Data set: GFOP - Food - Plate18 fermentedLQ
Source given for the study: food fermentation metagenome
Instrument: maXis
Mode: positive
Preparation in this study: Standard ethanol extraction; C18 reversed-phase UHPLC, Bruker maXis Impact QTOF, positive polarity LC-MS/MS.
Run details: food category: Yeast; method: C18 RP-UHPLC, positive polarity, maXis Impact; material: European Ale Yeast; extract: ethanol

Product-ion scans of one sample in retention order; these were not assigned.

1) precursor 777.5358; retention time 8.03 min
(777.5351,100)
(157.1200,1)

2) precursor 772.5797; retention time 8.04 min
(157.1230,100)
(772.5856,28)
(99.0825,25)
(215.1633,17)
(158.1260,14)
(115.0738,13)
(273.2080,9)
(117.0928,8)
(175.1335,7)
(101.0958,7)
(407.2774,6)

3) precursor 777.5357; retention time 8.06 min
(777.5355,100)

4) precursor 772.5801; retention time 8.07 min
(157.1236,100)
(772.5803,16)
(407.2738,14)
(99.0813,14)
(115.0744,13)
(215.1657,12)
(158.1304,9)
(175.1337,7)

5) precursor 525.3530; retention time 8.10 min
(525.3516,100)
(184.0756,3)
(522.8408,2)
(104.1063,2)

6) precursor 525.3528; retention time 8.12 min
(525.3519,100)
(522.3418,2)
(184.0748,2)
(389.2490,2)
(522.8427,1)

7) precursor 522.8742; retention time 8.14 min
(184.0728,100)

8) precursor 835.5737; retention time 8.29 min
(835.5773,100)
(347.2581,1)
(351.2511,1)

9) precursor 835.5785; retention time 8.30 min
(835.5781,100)
(157.1251,1)
(347.2570,1)

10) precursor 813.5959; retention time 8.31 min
(157.1230,100)
(115.0773,24)
(99.0824,23)
(117.0933,11)
(175.1333,9)
(215.1657,8)
(158.1248,8)
(101.0957,4)

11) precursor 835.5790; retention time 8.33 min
(835.5779,100)

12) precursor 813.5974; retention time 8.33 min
(157.1225,100)
(99.0818,34)
(115.0754,17)
(117.0913,11)
(215.1633,10)
(175.1331,8)
(158.1242,7)
(100.0858,6)
(233.1732,5)
(101.0970,5)

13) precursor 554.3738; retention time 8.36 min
(554.3724,100)
(299.1962,8)
(300.1980,3)
(551.3505,1)

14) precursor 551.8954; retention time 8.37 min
(299.1966,100)
(117.0936,15)
(330.2070,14)
(300.2010,12)
(312.1962,11)
(447.2914,9)
(313.1922,9)
(371.2408,7)

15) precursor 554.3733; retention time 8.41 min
(554.3730,100)
(389.2508,2)
(299.1948,1)
(117.0921,1)
(175.1382,1)
(447.2934,1)
(184.0776,1)

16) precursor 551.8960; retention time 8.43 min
(371.2500,100)
(447.3003,77)
(175.1324,73)
(389.2568,65)

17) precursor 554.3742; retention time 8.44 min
(554.3721,100)
(389.2547,2)

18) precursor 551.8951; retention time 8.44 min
(117.0903,100)
(371.2458,94)
(331.2087,76)
(313.1923,75)

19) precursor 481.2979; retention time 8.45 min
(481.2946,100)
(355.2243,49)
(356.2296,15)
(479.3521,5)
(397.2486,4)

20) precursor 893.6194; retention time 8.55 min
(893.6194,100)
(157.1233,1)

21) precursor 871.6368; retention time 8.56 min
(157.1217,100)
(115.0748,16)
(99.0807,12)
(117.0912,11)
(215.1643,11)
(175.1325,9)
(158.1271,9)
(233.1788,7)
(387.2440,4)
(409.2995,4)

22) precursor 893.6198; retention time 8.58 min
(893.6194,100)
(157.1229,1)
(158.1274,1)

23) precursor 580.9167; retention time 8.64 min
(447.2904,100)
(505.3414,79)
(117.0922,77)
(175.1325,60)
(563.3837,52)
(389.2493,52)
(313.1990,44)

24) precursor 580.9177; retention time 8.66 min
(447.2928,100)
(389.2581,70)
(563.3813,56)
(233.1794,54)
(371.2405,51)
(448.2981,45)
(331.2111,43)
(505.3391,42)
(175.1324,39)
(117.0893,38)

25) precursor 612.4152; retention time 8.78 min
(612.4136,100)
(175.1317,2)

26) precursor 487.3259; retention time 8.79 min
(487.3252,100)
(484.8203,3)
(157.1229,2)

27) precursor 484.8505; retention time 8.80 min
(484.3165,100)
(484.4250,58)
(483.3872,54)

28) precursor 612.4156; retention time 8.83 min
(612.4153,100)
(175.1366,2)
(447.2938,1)
(563.3833,1)
(117.0932,1)
(389.2534,1)
(609.4036,1)
(186.1268,1)
(506.3395,1)
(99.0836,1)
(313.1960,1)

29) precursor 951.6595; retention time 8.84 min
(951.6616,100)
(157.1242,1)
(99.0805,1)
(948.7104,1)
(947.6943,1)

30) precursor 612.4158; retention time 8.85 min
(612.4153,100)
(117.0929,2)
(389.2525,1)
(447.2967,1)
(505.3371,1)
(313.2009,1)
(563.3795,1)
(331.2136,1)
(487.3275,1)
(175.1342,1)

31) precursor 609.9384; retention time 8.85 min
(389.2516,100)
(505.3311,91)
(563.3902,76)
(447.2965,71)
(175.1328,69)
(117.0915,66)
(313.2018,54)
(331.2106,40)
(233.1762,26)
(448.2986,22)
(255.1562,20)
(390.2566,20)
(561.3627,19)
(445.2815,16)

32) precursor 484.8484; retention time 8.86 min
(135.0059,100)

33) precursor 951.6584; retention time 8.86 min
(951.6637,100)
(157.1214,2)
(215.1659,1)

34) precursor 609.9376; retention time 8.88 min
(447.2946,100)
(563.3791,58)
(175.1335,56)
(389.2505,52)
(117.0923,45)
(505.3382,36)
(313.1960,35)
(331.2112,34)
(371.2448,28)
(157.1212,25)
(233.1752,24)
(157.1016,22)
(448.2889,22)
(506.3309,18)
(255.1523,17)
(561.3582,16)
(390.2567,16)
(215.1680,13)

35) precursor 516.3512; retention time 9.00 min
(516.3460,100)
(157.1227,5)

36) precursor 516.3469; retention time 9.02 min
(516.3450,100)
(157.1184,2)

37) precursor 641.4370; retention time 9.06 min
(641.4366,100)
(447.2928,3)
(117.0918,2)
(563.3788,2)
(389.2528,2)
(505.3389,1)
(175.1331,1)
(313.2028,1)
(331.2118,1)
(233.1747,1)
(157.1035,1)
(621.4116,1)
(638.4304,1)
(448.3053,1)
(186.1262,1)

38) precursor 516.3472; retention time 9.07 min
(516.3477,100)
(495.3263,2)

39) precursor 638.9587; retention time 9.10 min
(505.3375,100)
(447.2944,97)
(389.2528,85)
(117.0918,73)
(563.3796,69)
(175.1342,64)
(331.2084,44)
(621.4167,41)
(506.3453,37)
(313.1978,33)
(186.1243,32)
(233.1734,30)
(448.3006,23)
(561.3621,23)
(81.0321,19)
(503.3219,15)
(564.3812,15)
(603.4097,15)

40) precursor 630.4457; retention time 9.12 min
(447.2956,100)
(505.3358,91)
(389.2525,86)
(117.0911,70)
(563.3813,48)
(175.1326,45)
(621.4216,40)
(331.2116,37)
(313.1985,31)
(506.3396,27)
(448.2963,24)
(157.1225,24)
(233.1755,21)
(371.2390,21)
(115.0782,20)
(503.3232,16)
(291.2180,14)
(561.3688,14)

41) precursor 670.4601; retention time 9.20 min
(670.4584,100)
(447.2983,2)
(117.0897,2)
(622.0417,2)
(621.4166,2)
(157.1098,2)
(99.0826,1)

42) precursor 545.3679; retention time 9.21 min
(545.3675,100)
(80.9488,3)
(524.8517,2)

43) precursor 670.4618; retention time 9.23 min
(670.4602,100)
(389.2591,2)
(447.2932,2)
(563.3825,2)
(505.3397,2)
(117.0938,2)
(621.4258,1)
(157.1043,1)
(175.1369,1)
(331.2116,1)
(313.1994,1)
(506.3362,1)
(448.2952,1)
(99.0830,1)

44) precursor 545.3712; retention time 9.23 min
(545.3703,100)
(157.1227,2)
(524.3545,2)

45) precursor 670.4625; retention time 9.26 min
(670.4623,100)
(505.3380,2)
(447.2964,2)
(389.2513,2)
(175.1344,1)
(621.4245,1)
(117.0910,1)
(563.3829,1)
(186.1270,1)
(233.1750,1)
(313.1973,1)
(506.3408,1)
(331.2110,1)
(448.3071,1)
(157.1046,1)
(371.2443,1)

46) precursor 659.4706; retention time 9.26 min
(447.2968,100)
(389.2546,93)
(505.3412,82)
(117.0923,74)
(563.3840,69)
(175.1345,48)
(621.4257,37)
(331.2118,34)
(313.2022,31)
(233.1773,30)
(448.2985,27)
(564.3843,23)
(157.1247,22)
(390.2601,19)
(371.2426,19)
(115.0780,18)
(506.3473,17)
(157.1053,17)

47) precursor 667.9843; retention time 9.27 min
(447.2976,100)
(389.2550,83)
(505.3409,73)
(117.0923,69)
(175.1348,60)
(563.3818,54)
(186.1256,35)
(621.4274,33)
(157.1045,32)
(564.3834,27)
(506.3455,25)
(622.4327,25)
(233.1787,23)
(448.3024,23)
(331.2137,22)
(313.2023,19)
(157.1247,17)
(390.2575,16)

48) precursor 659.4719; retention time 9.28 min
(447.2971,100)
(505.3405,83)
(389.2556,76)
(117.0924,65)
(563.3821,61)
(621.4243,44)
(175.1354,41)
(331.2122,28)
(313.2015,27)
(233.1772,23)
(448.3005,20)
(371.2464,20)
(506.3440,20)
(564.3858,17)
(115.0767,16)
(622.4270,14)
(390.2578,14)
(186.1280,13)

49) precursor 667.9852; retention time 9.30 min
(447.2972,100)
(505.3400,97)
(563.3842,83)
(389.2550,81)
(117.0921,65)
(621.4271,45)
(313.2017,41)
(175.1339,39)
(331.2146,36)
(233.1762,34)
(506.3453,28)
(157.1040,26)
(448.3026,25)
(186.1267,22)
(371.2452,20)
(390.2560,19)
(564.3831,18)
(622.4248,18)

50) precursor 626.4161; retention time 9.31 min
(623.0394,100)
(626.4178,38)
(624.0408,24)
(541.0128,11)
(540.0104,4)
(622.0409,4)
(478.9959,4)
(603.4147,3)
(331.9583,3)
(477.0058,2)
(475.9981,2)
(477.9923,2)
(603.9070,2)

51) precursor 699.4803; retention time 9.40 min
(699.4775,100)
(505.3318,3)
(621.4158,3)
(447.2941,2)
(117.0950,2)
(563.3837,2)
(389.2510,2)
(175.1329,1)
(233.1709,1)
(184.0764,1)
(679.4500,1)
(390.2555,1)
(157.1194,1)
(429.2817,1)
(448.2989,1)
(670.4399,1)
(115.0751,1)

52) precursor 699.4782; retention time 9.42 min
(699.4780,100)
(447.2922,3)
(505.3347,3)
(389.2508,2)
(175.1332,2)
(117.0917,2)
(563.3776,1)
(621.4159,1)
(448.2980,1)
(331.2129,1)
(233.1746,1)
(186.1241,1)
(679.4625,1)
(115.0755,1)
(506.3403,1)
(184.0744,1)
(390.2525,1)
(677.4542,1)

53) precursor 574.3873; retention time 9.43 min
(574.3875,100)
(157.1207,1)
(553.3744,1)
(215.1631,1)

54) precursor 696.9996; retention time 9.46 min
(447.2947,100)
(389.2521,85)
(505.3366,81)
(563.3758,67)
(621.4188,58)
(117.0914,55)
(175.1330,50)
(679.4616,40)
(331.2108,34)
(186.1235,31)
(157.1031,30)
(233.1755,29)
(448.2963,28)
(506.3382,27)
(564.3774,25)
(371.2397,21)
(313.1987,18)
(561.3617,16)

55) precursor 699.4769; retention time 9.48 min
(699.4768,100)
(447.2929,3)
(389.2525,2)
(505.3361,2)
(563.3763,2)
(621.4194,2)
(117.0912,2)
(679.4614,1)
(175.1324,1)
(186.1239,1)
(331.2098,1)
(313.1996,1)
(564.3770,1)
(157.1034,1)
(506.3405,1)
(233.1747,1)
(448.2954,1)
(622.4263,1)

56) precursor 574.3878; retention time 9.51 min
(574.3870,100)
(157.1227,3)

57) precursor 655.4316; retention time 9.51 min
(655.4313,100)
(632.4299,9)
(632.9276,4)

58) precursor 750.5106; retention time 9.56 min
(750.5092,100)
(505.3417,5)
(117.0909,4)
(563.3807,4)
(493.4315,4)
(447.2897,3)
(621.4146,3)
(175.1288,3)
(184.0708,3)

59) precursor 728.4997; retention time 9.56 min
(728.4963,100)
(699.4776,12)
(699.9777,11)
(117.0917,6)
(108.0866,4)
(175.1271,3)
(700.4800,3)
(447.2899,3)
(233.1759,3)
(505.3295,3)

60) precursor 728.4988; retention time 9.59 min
(728.4968,100)
(621.4186,3)
(563.3804,3)
(447.2916,3)
(175.1351,3)
(117.0924,2)
(389.2496,2)
(679.4543,2)
(186.1248,2)
(505.3297,2)
(448.2885,2)
(108.0856,1)
(699.4845,1)
(157.1058,1)
(233.1761,1)
(115.0733,1)
(313.1865,1)
(161.1190,1)
